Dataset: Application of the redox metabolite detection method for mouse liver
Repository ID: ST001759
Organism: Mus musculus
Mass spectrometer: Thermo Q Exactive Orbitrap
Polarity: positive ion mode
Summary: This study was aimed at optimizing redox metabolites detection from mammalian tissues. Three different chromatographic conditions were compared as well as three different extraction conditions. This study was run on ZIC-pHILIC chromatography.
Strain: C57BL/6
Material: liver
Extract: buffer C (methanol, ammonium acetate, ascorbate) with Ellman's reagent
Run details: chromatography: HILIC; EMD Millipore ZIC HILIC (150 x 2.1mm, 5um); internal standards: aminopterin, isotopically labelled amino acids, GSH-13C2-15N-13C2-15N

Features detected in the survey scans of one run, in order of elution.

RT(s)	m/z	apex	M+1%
505	231.159	2.5e4	-
507	90.055	2.5e5	-
507	406.132	1.8e5	17
507	378.150	1.6e5	18
507	344.088	1.4e5	-
507	457.158	3.8e4	-
507	122.060	2.4e4	-
507	153.127	2.3e4	-
507	127.112	2.3e4	-
508	185.963	7.1e4	-
508	357.213	5.3e4	-
508	316.188	4.0e4	-
508	118.069	3.0e4	-
508	249.037	2.6e4	-
508	114.055	2.5e4	-
511	180.978	6.0e4	-
511	193.095	4.1e4	-
511	135.080	2.4e4	-
511	102.099	2.3e4	-
513	202.069	2.2e5	-
513	250.051	1.9e5	-
513	400.132	1.9e5	-
513	146.165	1.9e5	-
513	141.999	1.8e5	-
513	280.092	9.5e4	-
513	203.062	6.0e4	-
513	256.090	5.3e4	-
513	216.066	4.5e4	-
513	320.170	4.2e4	-
513	212.064	3.8e4	-
514	219.026	2.3e5	-
514	174.087	1.7e5	-
514	521.381	1.4e5	45
514	281.030	1.4e5	-
514	463.145	1.3e5	-
514	176.128	1.1e5	-
514	234.134	9.9e4	-
514	495.075	8.6e4	-
514	148.097	6.3e4	-
514	323.000	5.2e4	-
514	453.052	5.1e4	-
514	339.059	4.9e4	-
514	385.004	3.9e4	-
514	537.355	3.4e4	-
514	257.003	3.3e4	-
514	163.071	3.2e4	-
514	185.053	3.0e4	-
514	471.105	3.0e4	-
516	129.066	1.7e5	-
516	230.027	1.7e5	-
516	332.095	1.5e5	-
516	306.030	1.4e5	-
516	298.096	1.3e5	-
516	493.350	1.2e5	-
516	310.113	1.2e5	-
516	286.139	1.1e5	-
516	806.568	8.7e4	-
516	782.568	8.6e4	-
516	181.028	7.6e4	-
516	303.068	6.7e4	-
516	234.108	6.7e4	-
516	203.045	5.7e4	-
516	275.135	5.6e4	-
516	323.021	5.2e4	-
516	557.246	4.3e4	-
516	549.412	4.3e4	-
516	297.004	3.9e4	-
517	182.165	5.0e4	-
517	292.102	4.6e4	-
517	758.220	4.6e4	-
517	166.107	4.1e4	-
517	417.040	4.0e4	-
519	407.075	2.4e5	21
519	415.076	2.2e5	20
519	233.149	1.4e5	-
519	221.063	1.3e5	-
519	567.091	1.3e5	-
519	193.082	1.1e5	-
519	269.116	1.1e5	-
519	214.091	1.0e5	-
519	414.177	8.2e4	-
519	406.079	7.5e4	-
519	123.989	6.6e4	-
519	274.092	5.9e4	-
519	178.071	4.7e4	-
519	260.160	4.6e4	-
519	235.021	3.9e4	-
519	125.107	3.7e4	-
519	199.131	3.7e4	-
519	247.140	3.3e4	-
520	407.096	1.9e5	-
520	431.070	1.6e5	-
520	377.050	1.2e5	-
520	399.098	1.1e5	-
520	165.051	1.1e5	-
520	342.131	7.9e4	-
520	415.092	5.6e4	-
520	139.112	4.8e4	-
520	551.115	4.8e4	-
520	761.586	4.7e4	-
520	402.141	4.5e4	-
520	172.097	4.4e4	-
520	251.047	4.0e4	-
520	494.079	3.9e4	-
520	206.067	3.0e4	-
520	208.073	2.9e4	-
522	125.076	1.7e5	-
522	357.063	1.4e5	-
522	290.075	1.2e5	-
522	338.182	8.5e4	-
522	175.073	6.7e4	-
522	709.127	5.6e4	-
522	184.046	5.5e4	-
522	146.081	5.3e4	-
522	250.188	5.0e4	-
522	177.055	4.4e4	-
522	201.087	4.0e4	-
522	169.134	4.0e4	-
522	211.058	3.6e4	-
523	156.127	1.0e5	-
523	156.098	7.3e4	-
523	93.045	7.2e4	-
523	406.100	4.9e4	-
523	191.066	4.0e4	-
525	156.086	1.8e5	-
525	156.024	1.5e5	-
525	687.147	1.4e5	34
525	543.118	1.2e5	-
525	535.119	1.2e5	-
525	294.109	1.0e5	-
525	703.111	1.0e5	-
525	156.054	7.1e4	-
525	292.121	6.2e4	-
525	388.173	5.5e4	-
525	370.122	5.1e4	-
525	129.139	4.9e4	-
525	120.044	4.9e4	-
525	226.159	4.8e4	-
526	302.070	1.9e5	-
526	83.060	1.6e5	-
526	328.090	1.5e5	-
526	665.164	1.4e5	-
526	551.096	1.3e5	-
526	209.033	1.0e5	-
526	610.183	8.5e4	-
526	710.094	7.6e4	-
526	74.014	6.3e4	-
526	138.066	6.3e4	-
526	219.018	5.2e4	-
526	181.090	5.1e4	-
526	155.118	4.6e4	-
526	211.028	4.1e4	-
526	233.174	4.0e4	-
528	276.191	2.5e5	-
528	401.214	2.0e5	-
528	253.023	1.3e5	-
528	112.087	1.3e5	-
528	385.149	1.0e5	-
528	111.068	1.0e5	-
528	161.092	9.9e4	-
528	140.002	9.8e4	-
528	95.060	8.4e4	-
528	215.102	8.3e4	-
528	81.045	7.9e4	-
528	219.134	6.5e4	-
528	117.139	5.4e4	-
528	101.060	5.3e4	-
528	158.996	4.9e4	-
528	124.024	4.8e4	-
528	301.074	4.3e4	-
528	98.975	4.2e4	-
529	251.123	1.4e5	-
529	318.129	1.1e5	-
529	268.051	1.1e5	-
529	106.086	1.0e5	-
529	369.061	9.7e4	-
529	111.055	8.2e4	-
529	288.060	7.5e4	-
529	255.018	6.6e4	-
529	731.276	6.1e4	-
529	198.124	5.5e4	-
529	512.416	4.5e4	-
529	411.063	3.3e4	-
531	132.071	2.2e5	-
531	367.065	2.2e5	-
531	111.092	1.7e5	-
531	164.084	1.5e5	-
531	82.052	1.4e5	-
531	219.995	1.2e5	-
531	379.072	1.1e5	-
531	333.569	7.8e4	-
532	397.078	1.7e5	-
532	86.060	1.5e5	-
532	403.044	1.5e5	-
532	395.049	1.3e5	-
532	158.084	1.2e5	-
532	309.129	1.1e5	-
532	571.081	1.1e5	-
532	169.986	9.9e4	-
532	101.017	9.9e4	-
532	210.196	8.5e4	-
532	575.114	6.6e4	-
532	114.055	5.7e4	-
532	362.211	3.9e4	-
532	156.101	3.7e4	-
534	210.089	2.4e5	-
534	386.074	1.9e5	-
534	124.999	1.7e5	-
534	246.090	1.2e5	-
534	270.054	1.1e5	-
534	388.028	6.5e4	-
534	316.059	6.5e4	-
534	445.162	6.3e4	-
535	273.018	2.1e5	-
535	250.110	1.1e5	-
535	203.103	9.1e4	-
535	84.043	7.7e4	-
537	383.039	2.3e5	-
537	495.066	1.6e5	-
537	145.050	1.2e5	-
537	620.080	1.1e5	-
537	381.118	9.6e4	-
537	159.117	8.3e4	-
537	83.271	7.2e4	-
537	420.014	6.9e4	-
537	398.020	6.6e4	-
537	71.073	6.1e4	-
537	588.446	5.7e4	-
537	174.992	5.5e4	-
538	405.107	2.1e5	-
538	446.159	2.0e5	-
538	144.065	1.8e5	-
538	98.983	1.7e5	-
538	375.096	1.5e5	-
538	465.015	1.3e5	-
538	86.096	8.9e4	-
538	221.003	7.6e4	-
538	284.106	6.5e4	-
538	124.039	4.4e4	-
540	231.093	2.0e5	-
540	340.000	1.2e5	-
540	391.018	1.2e5	-
540	344.032	1.1e5	-
540	362.083	8.5e4	-
540	115.050	4.8e4	-
541	127.032	2.4e5	-
541	328.011	1.4e5	-
541	536.119	1.1e5	-
541	137.059	9.5e4	-
541	179.107	8.9e4	-
541	101.107	8.7e4	-
541	465.098	5.6e4	-
542	774.077	2.2e5	-
542	215.069	1.6e5	-
542	795.057	1.3e5	-
542	525.043	1.3e5	-
542	270.010	1.2e5	-
542	95.013	7.2e4	-
542	71.073	6.6e4	-
544	758.567	2.5e5	-
544	532.088	1.9e5	-
544	187.109	1.8e5	-
544	876.106	1.5e5	-
544	188.102	1.4e5	-
544	524.050	1.4e5	-
544	415.042	1.2e5	-
544	256.013	1.2e5	-
544	167.154	5.3e4	-
545	126.028	2.1e5	-
545	822.683	2.0e5	-
545	136.059	1.7e5	-
545	97.027	1.6e5	-
545	395.024	1.5e5	-
545	87.017	1.3e5	-
545	824.092	1.1e5	-
545	878.103	9.1e4	-
545	126.035	7.7e4	-
545	224.084	7.6e4	-
545	360.060	7.5e4	-
547	378.083	2.2e5	-
547	473.084	2.0e5	-
547	848.127	1.9e5	-
547	648.061	1.4e5	-
547	367.149	1.3e5	-
547	314.136	1.3e5	-
547	129.018	1.2e5	-
547	495.139	1.0e5	-
547	130.038	9.3e4	-
547	518.092	8.2e4	-
547	194.066	7.5e4	-
547	214.986	6.6e4	-
548	361.057	2.5e5	-
548	141.018	1.9e5	-
548	229.118	1.3e5	-
548	281.061	1.2e5	-
548	116.107	1.1e5	-
548	190.119	1.1e5	-
548	132.057	9.9e4	-
548	583.115	9.5e4	-
548	270.054	9.4e4	-
548	205.086	9.2e4	-
548	585.554	8.9e4	-
548	246.022	7.6e4	-
548	113.060	7.6e4	-
548	351.057	6.5e4	-
548	141.139	6.4e4	-
548	449.051	5.8e4	-
550	147.030	1.6e5	-
550	413.998	1.5e5	-
550	939.924	1.3e5	-
550	330.008	1.2e5	-
550	85.028	1.0e5	-
550	526.431	7.4e4	-
550	128.107	7.3e4	-
550	488.358	6.2e4	-
551	127.019	2.3e5	-
551	130.041	1.2e5	-
551	268.104	9.5e4	-
551	707.604	8.9e4	-
551	582.591	7.9e4	-
551	117.102	6.3e4	-
553	833.143	1.1e5	-
553	125.983	8.9e4	-
553	250.086	8.6e4	-
553	247.092	8.2e4	-
554	113.107	2.1e5	-
554	522.120	1.2e5	-
554	282.221	9.9e4	-
554	204.995	6.0e4	-
554	183.149	5.9e4	-
554	87.055	5.8e4	-
554	656.088	5.2e4	-
554	198.112	4.0e4	-
556	914.144	1.6e5	38
556	110.027	1.5e5	-
556	708.129	1.4e5	-
556	184.181	9.4e4	-
556	822.433	8.7e4	-
556	795.056	8.3e4	-
556	112.039	5.8e4	-
556	298.039	5.8e4	-
556	415.211	4.9e4	-
556	280.105	4.3e4	-
557	789.130	2.2e5	-
557	73.789	2.2e5	-
557	174.040	1.6e5	-
557	130.057	1.4e5	-
557	147.087	1.3e5	-
557	420.015	1.0e5	-
557	399.346	7.4e4	-
557	409.183	7.4e4	-
557	73.901	5.7e4	-
557	139.112	5.5e4	-
557	472.340	5.2e4	-
557	155.118	5.2e4	-
557	936.123	4.5e4	-
557	126.091	3.5e4	-
559	458.101	1.7e5	-
559	428.036	1.6e5	-
559	147.085	1.5e5	-
559	811.111	1.1e5	-
559	319.150	1.0e5	-
559	340.393	7.1e4	-
559	130.061	5.7e4	-
559	605.097	5.3e4	-
559	153.091	5.3e4	-
559	220.177	4.7e4	-
559	96.044	4.6e4	-
559	291.068	3.2e4	-
560	524.058	1.1e5	-
560	252.997	1.0e5	-
560	210.196	7.6e4	-
560	262.141	6.3e4	-
560	297.058	5.8e4	-
560	417.040	5.1e4	-
560	460.194	4.9e4	-
560	374.063	4.8e4	-
560	380.241	4.6e4	-
560	225.054	4.4e4	-
560	360.977	3.9e4	-
560	357.282	3.9e4	-
560	327.078	3.7e4	-
560	83.271	3.3e4	-
562	235.129	1.4e5	-
562	151.048	1.2e5	-
562	350.326	7.5e4	-
562	444.332	6.4e4	-
562	120.044	6.1e4	-
562	322.295	5.3e4	-
562	111.055	4.2e4	-
562	125.107	3.8e4	-
562	191.066	3.8e4	-
562	173.165	3.6e4	-
562	420.155	3.2e4	-
562	156.074	3.1e4	-
563	480.083	1.1e5	-
563	272.171	1.0e5	-
563	177.123	1.0e5	-
563	267.097	8.6e4	-
563	152.032	8.5e4	-
